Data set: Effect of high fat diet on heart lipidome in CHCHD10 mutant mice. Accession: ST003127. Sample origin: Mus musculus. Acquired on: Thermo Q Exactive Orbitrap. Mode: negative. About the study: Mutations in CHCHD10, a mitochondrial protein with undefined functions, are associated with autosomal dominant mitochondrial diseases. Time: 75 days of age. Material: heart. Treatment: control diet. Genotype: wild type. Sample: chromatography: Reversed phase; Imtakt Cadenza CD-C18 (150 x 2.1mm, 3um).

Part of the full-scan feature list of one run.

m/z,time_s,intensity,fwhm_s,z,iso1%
748.3058,302,4.7e5,9,1,32
742.2893,302,4.1e5,9,1,33
696.2922,302,3.3e5,9,-,-
485.0690,302,3.2e5,7,1,21
758.2610,302,2.0e5,9,1,22
810.2763,302,2.0e5,11,1,44
670.2901,302,1.9e5,9,1,29
826.2484,302,1.4e5,8,-,-
233.1547,302,1.4e5,65,-,-
1231.6331,302,1.2e5,6,1,56
713.3778,302,7.6e4,8,-,-
825.2449,302,6.6e4,9,-,-
1299.6185,302,6.2e4,8,-,-
1315.6373,302,6.2e4,8,-,-
894.2365,302,5.8e4,8,-,-
713.2836,302,5.4e4,7,-,-
753.2599,302,5.1e4,5,-,-
878.5015,302,5.0e4,7,1,46
271.2281,303,1.0e5,15,-,-
765.2946,303,9.7e4,12,1,21
749.2787,303,6.8e4,8,-,-
826.3560,303,6.7e4,11,1,66
828.2496,303,5.9e4,12,1,33
794.2610,303,5.2e4,9,-,-
827.2642,303,5.0e4,9,-,-
833.2791,303,4.8e4,9,-,-
386.2372,304,3.3e5,8,1,21
645.3048,304,1.5e5,8,1,46
1267.3361,304,6.1e4,9,-,-
687.2793,304,5.8e4,11,-,-
241.1809,305,6.7e4,9,-,-
892.5176,307,1.3e5,15,1,67
348.2216,307,7.4e4,7,1,13
570.2838,308,3.2e5,11,-,-
410.1620,309,3.1e5,14,1,18
393.1720,309,2.9e5,11,1,21
455.1425,309,6.5e4,13,-,-
445.1441,309,5.1e4,9,-,-
1267.6726,310,1.1e5,19,3,140
653.3019,311,2.6e5,9,1,47
582.2365,312,1.9e5,9,1,20
722.2233,312,1.6e5,9,1,52
718.2892,312,1.4e5,8,1,49
1159.5983,312,1.3e5,6,1,32
303.2328,312,1.1e5,7,-,-
672.2916,312,1.1e5,10,-,-
728.2404,312,1.1e5,9,-,-
738.1968,312,8.0e4,8,-,-
1169.5216,312,7.1e4,6,-,-
646.2896,312,6.4e4,8,-,-
650.1508,312,5.5e4,7,-,-
605.3211,314,4.9e5,9,1,34
622.2551,314,4.8e5,9,1,33
528.3090,314,4.7e5,8,1,41
295.2277,314,4.4e5,10,1,22
654.2364,314,3.9e5,9,1,34
578.3018,314,3.2e5,8,1,37
850.4704,314,3.2e5,9,1,62
1131.6637,314,2.0e5,6,1,57
1155.6630,314,1.8e5,7,1,67
868.5176,314,1.8e5,8,1,51
327.2329,314,1.8e5,8,1,15
672.2081,314,1.5e5,9,1,42
872.4514,314,1.3e5,9,1,68
1268.6729,314,1.2e5,13,-,-
478.2935,314,1.2e5,10,-,-
1087.5202,314,1.2e5,7,-,-
625.2304,314,1.0e5,8,-,-
524.5976,314,9.5e4,7,-,-
608.2588,314,8.9e4,6,-,-
708.2889,314,8.1e4,10,-,-
677.2430,314,8.0e4,20,-,-
673.3091,314,6.8e4,15,-,-
1091.6111,315,5.6e5,8,1,65
1071.5456,315,5.1e5,7,1,62
640.3020,315,3.0e5,10,1,27
1135.5975,315,2.5e5,8,1,60
608.2375,315,2.3e5,12,-,-
323.1897,315,1.9e5,7,-,-
1017.5959,315,1.5e5,8,1,64
676.2267,315,1.4e5,8,-,-
624.2024,315,1.3e5,9,1,39
665.2063,315,1.2e5,8,1,28
1152.5866,315,1.0e5,7,-,-
669.2025,315,1.0e5,9,-,-
670.2077,315,9.3e4,7,-,-
1156.5172,315,8.4e4,6,-,-
638.2590,315,8.3e4,7,-,-
712.2239,315,7.8e4,9,-,-
523.9630,315,7.6e4,5,-,-
1139.5315,315,7.2e4,7,-,-
469.2570,315,6.4e4,5,-,-
740.2806,315,5.0e4,13,-,-
660.2533,316,3.6e5,10,1,32
293.1765,316,3.3e5,32,1,18
640.3256,316,3.0e5,8,1,29
644.2368,316,2.3e5,12,1,41
724.3059,316,1.7e5,10,1,45
509.2662,316,1.2e5,6,-,-
614.2476,316,8.3e4,6,-,-
734.2611,316,7.9e4,8,-,-
297.2434,317,2.1e5,15,-,-
486.3435,317,1.8e5,12,1,40
571.2882,317,1.4e5,18,1,41
319.2275,317,1.1e5,7,-,-
736.2619,317,8.4e4,12,-,-
298.2467,317,7.3e4,7,-,-
737.1907,317,5.1e4,10,-,-
606.3025,318,1.1e5,7,-,-
309.1705,318,5.1e4,10,-,-
241.1810,319,1.7e5,7,1,11
1107.6632,319,1.4e5,10,1,48
343.2278,319,1.2e5,7,1,16
504.3099,321,5.5e5,7,1,30
1083.6630,321,2.8e5,6,1,55
616.3027,321,2.7e5,8,1,31
684.2891,321,1.3e5,6,-,-
565.2739,321,9.4e4,8,-,-
712.2621,321,9.0e4,6,-,-
1151.6500,321,7.7e4,5,1,68
768.2933,321,7.6e4,8,-,-
546.2852,321,7.0e4,8,-,-
710.2603,321,6.6e4,10,-,-
293.2122,321,5.6e4,6,-,-
406.2347,321,5.6e4,7,-,-
279.2328,321,5.4e4,7,-,-
608.3570,321,5.1e4,5,-,-
554.3018,322,3.9e5,8,1,37
700.3055,322,2.9e5,7,1,31
694.2888,322,2.0e5,7,1,25
533.2882,322,1.9e5,7,1,27
648.2920,322,1.8e5,7,-,-
622.3100,322,1.6e5,9,1,19
844.5169,322,1.5e5,7,1,42
1111.5988,322,1.2e5,9,1,61
649.3104,322,1.2e5,8,-,-
762.2769,322,1.1e5,7,-,-
291.1603,322,8.1e4,8,-,-
716.2797,322,7.5e4,5,-,-
709.2556,322,5.3e4,7,-,-
1179.5869,323,7.6e4,6,-,-
556.3259,323,6.1e4,7,-,-
1133.6760,323,6.1e4,3,-,-
682.3338,324,1.8e5,8,1,38
557.2875,324,1.1e5,6,1,45
631.3367,324,1.0e5,8,-,-
554.3250,324,6.0e4,7,-,-
303.2329,324,5.6e4,14,-,-
604.3178,324,5.4e4,6,-,-
1025.5648,325,2.6e5,7,1,56
1019.6109,325,2.5e5,7,1,59
647.3205,325,2.4e5,7,1,35
433.2360,325,1.5e5,9,-,-
1001.5643,325,1.3e5,7,1,66
1047.5466,325,1.2e5,7,1,58
616.3260,325,1.1e5,7,-,-
1069.6227,325,9.2e4,7,-,-
654.3414,325,9.2e4,8,-,-
620.2365,325,8.2e4,7,1,32
826.4699,325,5.9e4,5,-,-
1077.5597,325,5.4e4,7,-,-
207.1389,325,5.2e4,53,-,-
585.2568,326,3.1e5,8,1,38
636.2538,326,1.9e5,8,1,50
598.2561,326,1.4e5,7,1,32
630.2366,326,1.3e5,8,1,32
584.2380,326,1.2e5,9,-,-
558.2367,326,8.7e4,9,-,-
596.3344,326,8.1e4,6,-,-
1023.5461,326,7.8e4,7,-,-
704.2416,326,6.0e4,7,1,48
698.2244,326,6.0e4,7,-,-
648.2091,326,5.0e4,6,-,-
620.2612,328,1.7e5,7,1,32
485.2673,328,1.0e5,8,1,14
1053.5586,328,6.9e4,6,-,-
652.2269,328,6.5e4,9,-,-
518.2517,328,6.2e4,16,-,-
367.2158,329,1.2e5,7,-,-
503.3161,329,5.5e4,6,-,-
653.3017,331,3.4e5,7,1,38
267.1966,331,2.0e5,7,1,13
637.3296,331,1.9e5,9,1,34
221.1546,331,5.7e4,19,-,-
850.5610,331,5.5e4,12,-,-
622.2890,332,1.5e5,9,1,35
591.2877,332,1.2e5,9,1,33
762.2762,332,1.1e5,9,1,57
279.2328,332,5.9e4,7,-,-
606.2359,332,5.1e4,7,-,-
700.3059,333,3.5e5,8,1,34
616.3029,333,3.2e5,8,1,30
1083.6635,333,3.2e5,6,1,67
649.3111,333,2.1e5,9,1,25
694.2890,333,1.9e5,8,1,37
995.6110,333,1.8e5,6,1,60
387.2155,333,1.6e5,7,1,16
1151.6513,333,1.3e5,6,1,57
709.2534,333,1.1e5,6,-,-
561.2566,333,1.0e5,7,-,-
